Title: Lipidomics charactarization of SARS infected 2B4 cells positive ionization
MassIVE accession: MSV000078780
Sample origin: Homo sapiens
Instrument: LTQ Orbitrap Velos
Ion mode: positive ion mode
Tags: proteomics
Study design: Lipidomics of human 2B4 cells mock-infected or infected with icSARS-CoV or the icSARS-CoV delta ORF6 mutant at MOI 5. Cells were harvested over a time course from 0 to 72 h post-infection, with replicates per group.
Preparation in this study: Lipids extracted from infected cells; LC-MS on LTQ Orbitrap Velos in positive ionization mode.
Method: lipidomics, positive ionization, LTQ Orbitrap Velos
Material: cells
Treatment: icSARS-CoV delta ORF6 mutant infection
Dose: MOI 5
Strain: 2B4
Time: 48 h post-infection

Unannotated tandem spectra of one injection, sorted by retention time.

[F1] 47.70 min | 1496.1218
- Large (>10%): 184.0731; 185.0770; 186.0777
- Small (<10%): 102.9919; 116.0092; 156.0842; 228.8913; 307.9795; 329.7502; 360.3270; 363.3093; 414.3438; 434.5007; 542.7253; 762.6737; 936.1654; 974.3140; 1035.7207

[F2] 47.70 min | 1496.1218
- Large (>10%): 720.6515; 721.6835; 722.7380; 746.8914; 747.7167; 748.6693; 749.6840; 750.6362; 760.6315; 761.6710; 762.7856; 774.7343; 775.7924; 776.7413; 932.7749; 1437.2512
- Small (<10%): 723.7283; 735.6484

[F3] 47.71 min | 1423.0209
- Large (>10%): 367.3168; 676.7266; 703.7014; 704.8597; 705.8255; 718.8538; 720.7296; 721.6512; 734.8350; 746.6165; 806.2826; 817.5878; 902.6947; 903.7560
- Small (<10%): 717.6749; 733.7430; 747.7927; 803.1405

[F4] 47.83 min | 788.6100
- Large (>10%): 184.0424; 185.0368; 603.5719
- Small (<10%): 186.0237; 523.4608; 647.5838

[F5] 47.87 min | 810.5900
- Large (>10%): 184.0353; 750.5832; 751.5890
- Small (<10%): 185.0113; 186.0596; 524.4250; 625.5665; 626.5668; 627.6478; 669.6788; 793.5630

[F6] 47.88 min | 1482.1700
- Large (>10%): 720.6456; 721.6516; 722.6541; 734.6040; 735.6673; 736.7451; 746.7444; 747.7150; 748.7015; 760.6487; 761.6451; 762.6812; 775.6694; 944.8347
- Small (<10%): 774.6954; 776.6376; 945.6915; 1423.2823

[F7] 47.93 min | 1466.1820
- Large (>10%): 720.6437; 734.7181; 746.6627; 760.6454
- Small (<10%): 718.7317; 719.6616; 721.7594; 735.7134; 745.6781; 747.7302; 748.7126; 761.6785; 831.7454; 870.8734; 903.7372; 929.6815; 930.5270; 1407.2401

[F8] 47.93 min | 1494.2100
- Large (>10%): 720.6572; 746.6456; 747.6528; 748.6589; 760.6541; 761.7429; 762.6484; 773.7148; 774.7358
- Small (<10%): 721.6309; 722.6981; 734.6508; 772.7229; 787.7633; 929.7739; 930.7527; 931.7432; 1435.2577

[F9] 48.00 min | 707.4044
- Large (>10%): 184.0152; 185.0015; 321.9992; 333.3011; 351.3357; 690.3317
- Small (<10%): 186.0737; 266.2234; 561.5463; 566.4648; 583.6212; 587.6232; 609.5940; 688.8033

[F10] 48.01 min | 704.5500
- Large (>10%): 184.0445; 339.2965; 340.2993; 341.2955; 364.2762; 365.2763; 366.2874; 686.5917
- Small (<10%): 185.0209; 266.2567; 267.2658; 390.2782; 391.2879; 392.2892; 563.5778; 687.2565

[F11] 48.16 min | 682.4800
- Large (>10%): 264.3051; 441.1990; 442.2924; 502.5695; 504.5930; 520.5983; 562.5651; 584.5213; 664.6091; 665.6323; 673.5718
- Small (<10%): 283.2312; 311.3580; 383.3540; 490.5580; 547.4508; 558.5876; 626.4702

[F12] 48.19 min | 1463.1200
- Large (>10%): 705.6481; 717.6017; 718.6306; 719.6421; 720.6763; 731.5676; 742.7055; 743.8013; 744.7903; 745.7162; 746.6376; 747.7620; 759.7128; 760.6514; 943.8518; 1404.3135
- Small (<10%): 703.7218; 928.7406

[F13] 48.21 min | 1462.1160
- Large (>10%): 716.5798; 718.6548; 720.6715; 744.6156; 746.6686; 758.6100
- Small (<10%): 692.6798; 719.6854; 730.5120; 732.7217; 742.6308; 760.8117; 770.8032; 772.8571; 899.8634; 901.6136; 903.8004; 1403.1653

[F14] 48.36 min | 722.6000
- Large (>10%): 184.0730; 185.0767; 186.0775
- Small (<10%): 124.9996

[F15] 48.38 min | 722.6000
- Large (>10%): 184.0350; 185.0195; 186.0244; 663.5112
- Small (<10%): 359.2612; 364.2769; 607.4745; 704.5717; 705.5876

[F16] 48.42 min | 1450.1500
- Large (>10%): 690.7075; 703.6993; 704.5438; 706.6572; 718.6626; 720.6809; 732.6786; 744.7480; 746.7041; 747.7921; 760.6920; 929.7207; 1391.2246
- Small (<10%): 730.7432; 733.6467; 748.6626; 817.9222; 928.7374

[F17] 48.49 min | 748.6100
- Large (>10%): 184.0307; 185.0063; 186.0177; 364.2538
- Small (<10%): 385.2642; 390.2568; 730.5696

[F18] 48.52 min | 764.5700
- Large (>10%): 102.1276; 184.0730; 185.0766; 186.0775; 387.2877
- Small (<10%): 91.0539; 93.0703; 117.0685; 121.1023; 157.0380; 187.0809; 280.3011; 308.3295; 359.2577; 378.2752; 406.3077; 623.5015; 685.5060

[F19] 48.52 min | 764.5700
- Large (>10%): 184.0073; 184.9930; 378.2836; 387.2903; 406.3229; 623.5527; 746.5695
- Small (<10%): 185.9887; 186.9827; 280.2652; 359.2445; 361.3284; 373.3247; 379.3550; 392.3177; 404.2857; 579.5461; 705.5667

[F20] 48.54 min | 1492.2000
- Large (>10%): 746.6367; 760.6489; 772.6537
- Small (<10%): 720.6180; 721.6946; 732.6141; 734.6155; 744.6645; 745.6935; 747.6256; 748.6251; 759.7543; 771.7600; 774.7668; 786.7019; 831.7069; 929.7859; 1433.1581

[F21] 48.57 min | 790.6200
- Large (>10%): 184.0377; 185.0100; 605.6240; 649.5799
- Small (<10%): 186.0336; 385.2862; 404.4352; 406.4277; 550.5157; 552.5667; 591.6574; 606.7169; 607.5215; 635.6762; 650.5151; 731.6003; 747.5768; 772.6871

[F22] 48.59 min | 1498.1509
- Large (>10%): 483.4749; 706.7229; 707.6312; 721.7650; 735.7278; 747.6665; 749.0046; 750.6508; 761.7166; 762.8645; 766.7402; 776.6862; 777.8553; 778.7408; 780.6187; 792.7817; 978.9215; 1350.9290

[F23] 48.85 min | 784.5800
- Large (>10%): 184.0526; 629.6274; 643.6252; 724.5541; 725.5772
- Small (<10%): 185.0300; 599.6292; 600.5550; 601.6364; 641.7924; 642.6253; 723.5587

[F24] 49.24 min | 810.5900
- Large (>10%): 184.0373; 627.5984; 751.6068
- Small (<10%): 185.0347; 605.6565; 625.6049; 669.6506; 750.6882; 752.6723

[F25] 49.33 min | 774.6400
- Large (>10%): 184.0188; 185.0035; 633.5569; 731.5164
- Small (<10%): 186.0210; 385.2574; 390.2723; 414.2621; 463.2043; 481.2402; 651.5688; 732.1941; 756.6040

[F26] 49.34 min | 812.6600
- Large (>10%): 184.0353; 185.0009; 627.6033; 752.6049; 753.6060; 794.7478
- Small (<10%): 628.5778; 629.5762; 751.6097; 793.7975

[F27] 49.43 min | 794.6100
- Large (>10%): 183.9964; 653.5938; 735.5576
- Small (<10%): 184.8916; 185.9341; 508.3482; 526.3550; 611.6135; 639.5714; 651.6279; 652.6357; 734.5173

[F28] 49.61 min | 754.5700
- Large (>10%): 362.2725; 363.2698; 392.3113; 393.3098; 394.3108; 613.5876; 736.6116
- Small (<10%): 361.2741; 364.2625; 365.2828; 390.2958; 416.3138; 418.3248; 574.5944; 592.5737; 614.2907; 695.5208; 735.6666

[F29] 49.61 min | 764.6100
- Large (>10%): 184.0730; 185.0767; 186.0773
- Small (<10%): 124.9996

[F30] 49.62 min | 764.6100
- Large (>10%): 184.0145; 185.0171; 186.0081
- Small (<10%): 378.2586; 387.2755; 525.4169; 623.5482; 746.6056
